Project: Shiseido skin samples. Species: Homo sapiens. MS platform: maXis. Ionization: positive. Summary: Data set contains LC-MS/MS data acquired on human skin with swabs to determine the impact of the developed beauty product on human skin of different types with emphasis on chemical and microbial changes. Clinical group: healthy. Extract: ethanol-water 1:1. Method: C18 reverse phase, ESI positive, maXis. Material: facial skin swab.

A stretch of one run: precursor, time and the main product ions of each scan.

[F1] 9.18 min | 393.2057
- 90.972 (110),
- 195.121 (95),
- 226.952 (87),
- 336.837 (105),
- 359.729 (75),
- 372.968 (110),
- 377.343 (109),
- 391.225 (152),
- 393.209 (999)

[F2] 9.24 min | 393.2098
- 90.981 (171),
- 91.067 (30),
- 158.961 (153),
- 226.953 (337),
- 278.836 (55),
- 333.053 (90),
- 366.222 (67),
- 391.244 (57),
- 393.213 (999)

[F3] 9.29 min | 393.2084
- 90.978 (191),
- 159.965 (168),
- 190.901 (77),
- 226.967 (182),
- 259.007 (122),
- 324.187 (201),
- 325.281 (126),
- 337.810 (34),
- 367.198 (151),
- 391.207 (86),
- 391.357 (151),
- 393.209 (999)

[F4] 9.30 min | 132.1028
- 108.514 (408),
- 113.964 (361),
- 120.568 (81),
- 128.963 (289),
- 132.105 (999)

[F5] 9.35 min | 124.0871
- 123.066 (13),
- 123.091 (108),
- 123.965 (24),
- 124.036 (45),
- 124.087 (999),
- 124.139 (12)

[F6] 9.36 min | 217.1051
- 200.921 (42),
- 217.105 (999)

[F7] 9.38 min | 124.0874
- 123.093 (138),
- 123.964 (13),
- 124.039 (20),
- 124.052 (12),
- 124.087 (999)

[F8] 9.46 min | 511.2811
- 90.978 (59),
- 95.087 (87),
- 142.938 (999),
- 142.990 (64),
- 144.941 (79),
- 193.120 (61),
- 216.921 (77),
- 221.136 (65),
- 241.064 (62),
- 257.214 (61),
- 262.865 (56),
- 264.922 (41),
- 284.843 (38),
- 286.253 (41),
- 287.171 (49),
- 352.847 (83),
- 364.818 (53),
- 439.808 (39),
- 441.949 (56),
- 448.850 (65),
- 495.396 (50),
- 511.286 (156)

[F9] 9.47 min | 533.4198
- 142.940 (174),
- 144.933 (137),
- 147.000 (152),
- 200.971 (189),
- 226.944 (171),
- 268.220 (137),
- 277.211 (131),
- 299.190 (120),
- 379.148 (238),
- 397.132 (165),
- 418.835 (139),
- 443.850 (111),
- 444.760 (146),
- 465.211 (54),
- 514.290 (49),
- 530.468 (131),
- 531.467 (116),
- 533.416 (999)

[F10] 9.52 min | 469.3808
- 284.817 (106),
- 287.179 (97),
- 317.193 (27),
- 386.982 (37),
- 400.999 (105),
- 411.041 (93),
- 467.374 (90),
- 469.381 (999)

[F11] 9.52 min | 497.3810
- 260.077 (52),
- 389.851 (27),
- 406.162 (28),
- 411.131 (155),
- 430.904 (28),
- 444.037 (51),
- 447.077 (106),
- 497.387 (999)

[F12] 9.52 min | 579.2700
- 95.085 (100),
- 142.940 (66),
- 142.974 (139),
- 143.937 (86),
- 164.921 (999),
- 166.926 (82),
- 210.916 (68),
- 210.937 (165),
- 265.143 (55),
- 282.273 (199),
- 364.291 (48),
- 444.874 (67),
- 468.829 (60),
- 529.278 (35),
- 576.463 (91),
- 576.509 (77),
- 577.432 (83),
- 577.473 (68),
- 577.509 (165),
- 579.268 (271)

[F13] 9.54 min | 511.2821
- 99.085 (46),
- 107.086 (51),
- 127.113 (31),
- 142.939 (999),
- 143.937 (46),
- 160.946 (102),
- 161.132 (30),
- 177.112 (34),
- 178.966 (58),
- 468.938 (49),
- 469.372 (59)

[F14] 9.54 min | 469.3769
- 116.054 (73),
- 167.921 (33),
- 237.179 (29),
- 287.170 (72),
- 305.186 (64),
- 404.962 (61),
- 469.378 (999)

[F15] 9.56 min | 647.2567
- 142.941 (308),
- 164.921 (567),
- 182.928 (61),
- 194.041 (66),
- 200.238 (65),
- 210.931 (64),
- 232.909 (999),
- 234.904 (61),
- 250.924 (79),
- 267.228 (66),
- 284.852 (83),
- 360.218 (68),
- 488.822 (98),
- 531.826 (80),
- 551.382 (71),
- 579.265 (106),
- 610.515 (94),
- 643.740 (69),
- 644.456 (103),
- 644.959 (64),
- 645.458 (87),
- 647.258 (203)

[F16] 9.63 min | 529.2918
- 124.922 (87),
- 142.938 (999),
- 144.934 (143),
- 158.914 (84),
- 160.912 (81),
- 160.953 (67),
- 227.957 (74),
- 310.899 (73),
- 313.255 (48),
- 332.999 (52),
- 377.252 (46),
- 442.764 (41),
- 470.384 (39),
- 470.825 (45),
- 505.371 (38),
- 511.289 (302),
- 512.283 (326),
- 513.294 (49),
- 526.400 (53),
- 527.263 (38),
- 527.411 (39),
- 529.288 (87)

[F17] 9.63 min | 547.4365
- 142.937 (204),
- 226.954 (166),
- 263.163 (350),
- 264.167 (166),
- 327.206 (130),
- 376.896 (207),
- 432.821 (148),
- 456.823 (74),
- 458.826 (130),
- 480.993 (133),
- 498.460 (230),
- 502.038 (148),
- 511.284 (370),
- 513.283 (112),
- 527.268 (97),
- 528.411 (102),
- 544.415 (146),
- 544.449 (112),
- 544.476 (128),
- 545.350 (140),
- 545.483 (102),
- 547.438 (999)

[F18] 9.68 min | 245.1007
- 176.068 (179),
- 199.982 (64),
- 245.102 (999)

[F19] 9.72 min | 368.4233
- 153.842 (9),
- 174.938 (54),
- 232.893 (32),
- 292.917 (28),
- 298.973 (22),
- 318.978 (31),
- 338.833 (44),
- 366.408 (37),
- 366.702 (29),
- 368.426 (999)

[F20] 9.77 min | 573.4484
- 164.916 (297),
- 240.922 (115),
- 269.239 (125),
- 270.986 (127),
- 321.103 (17),
- 322.864 (94),
- 502.984 (85),
- 508.957 (69),
- 531.494 (89),
- 571.384 (83),
- 571.511 (111),
- 573.445 (999)

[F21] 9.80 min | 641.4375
- 153.000 (270),
- 166.916 (262),
- 188.080 (212),
- 203.030 (380),
- 243.809 (403),
- 265.246 (313),
- 344.850 (204),
- 368.116 (286),
- 458.827 (270),
- 460.771 (274),
- 565.378 (251),
- 573.455 (999),
- 574.454 (568),
- 575.447 (306),
- 578.765 (188),
- 603.418 (227),
- 613.352 (278),
- 631.438 (274),
- 638.830 (286),
- 638.922 (298),
- 639.419 (333),
- 639.540 (286)

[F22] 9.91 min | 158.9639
- 90.976 (999)

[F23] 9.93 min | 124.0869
- 105.955 (17),
- 124.087 (999)

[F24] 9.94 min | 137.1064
- 97.078 (136),
- 137.108 (999)

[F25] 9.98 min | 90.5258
- 79.018 (407),
- 79.521 (53),
- 88.023 (999),
- 88.521 (117)

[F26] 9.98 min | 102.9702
- 79.019 (109),
- 84.960 (999),
- 88.024 (103),
- 102.970 (326)

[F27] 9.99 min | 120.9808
- 84.960 (999),
- 102.970 (364),
- 120.981 (353)

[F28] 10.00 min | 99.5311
- 79.017 (425),
- 87.004 (69),
- 88.023 (999),
- 91.027 (36),
- 96.010 (99),
- 97.007 (35),
- 97.029 (759)

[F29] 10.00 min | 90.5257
- 74.980 (32),
- 79.018 (460),
- 88.023 (999)

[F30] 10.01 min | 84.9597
- 84.960 (999)
